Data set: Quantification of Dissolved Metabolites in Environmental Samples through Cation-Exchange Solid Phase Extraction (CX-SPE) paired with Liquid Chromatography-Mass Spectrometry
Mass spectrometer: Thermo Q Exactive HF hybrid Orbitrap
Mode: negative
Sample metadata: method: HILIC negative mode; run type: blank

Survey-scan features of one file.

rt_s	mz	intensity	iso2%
204	312.172	4.3e4	-
204	95.984	3.8e4	-
204	183.004	3.8e4	-
206	61.996	3.1e5	-
206	61.115	1.5e5	-
206	61.027	8.3e4	-
206	88.039	7.5e4	-
206	128.941	7.1e4	-
206	147.019	5.6e4	-
206	265.157	5.5e4	-
206	239.113	5.4e4	-
206	285.271	4.5e4	-
206	134.972	4.0e4	-
207	210.059	2.3e5	-
207	225.089	1.8e5	-
207	146.035	1.4e5	-
207	176.082	8.8e4	-
207	131.043	6.7e4	-
207	227.182	6.6e4	-
207	328.156	5.1e4	-
207	109.941	4.8e4	-
207	178.073	4.3e4	-
208	156.056	1.3e5	-
208	228.089	1.1e5	-
208	115.029	9.2e4	-
208	212.017	8.5e4	-
208	165.019	5.1e4	-
208	158.035	4.8e4	-
208	122.054	4.4e4	-
208	205.050	3.9e4	-
208	379.138	3.6e4	-
209	108.056	2.9e5	-
209	144.056	2.8e5	-
209	65.997	2.8e5	-
209	146.071	2.8e5	-
209	189.078	2.7e5	-
209	96.056	2.6e5	-
209	116.024	2.3e5	-
209	89.013	2.3e5	-
209	184.062	1.9e5	-
209	119.060	1.8e5	-
209	185.083	1.8e5	-
209	216.089	1.6e5	-
209	190.073	1.6e5	-
209	160.051	1.5e5	-
209	183.067	1.4e5	-
209	135.055	1.3e5	-
209	201.078	1.3e5	-
209	125.035	1.2e5	-
209	158.046	1.2e5	-
209	191.093	1.2e5	-
209	119.024	1.2e5	-
209	164.082	1.1e5	-
209	117.019	1.0e5	-
209	164.046	9.6e4	-
209	158.072	9.6e4	-
209	117.045	9.3e4	-
209	103.039	8.6e4	-
209	149.083	7.4e4	-
209	189.089	6.1e4	-
209	229.084	5.9e4	-
209	193.073	5.9e4	-
209	197.083	5.5e4	-
209	157.011	4.8e4	-
209	180.077	4.8e4	-
209	179.093	4.6e4	-
209	119.036	4.5e4	-
209	119.048	4.2e4	-
209	136.862	4.0e4	-
209	190.062	3.9e4	-
209	141.066	3.8e4	-
210	111.055	3.0e5	-
210	138.066	2.8e5	-
210	173.083	2.8e5	-
210	162.067	2.7e5	-
210	198.078	2.7e5	-
210	134.071	2.2e5	-
210	121.040	2.1e5	-
210	161.083	2.1e5	-
210	187.062	1.8e5	-
210	141.000	1.7e5	-
210	210.078	1.6e5	-
210	200.094	1.6e5	-
210	160.062	1.5e5	-
210	173.046	1.3e5	-
210	133.059	1.2e5	-
210	94.029	1.2e5	-
210	94.040	1.2e5	-
210	165.077	1.1e5	-
210	188.057	1.1e5	-
210	151.062	1.0e5	-
210	98.035	9.8e4	-
210	84.019	8.7e4	-
210	138.030	8.4e4	-
210	146.046	7.3e4	-
210	150.030	7.2e4	-
210	141.074	7.0e4	-
210	205.073	6.8e4	-
210	172.051	6.4e4	-
210	215.105	6.2e4	-
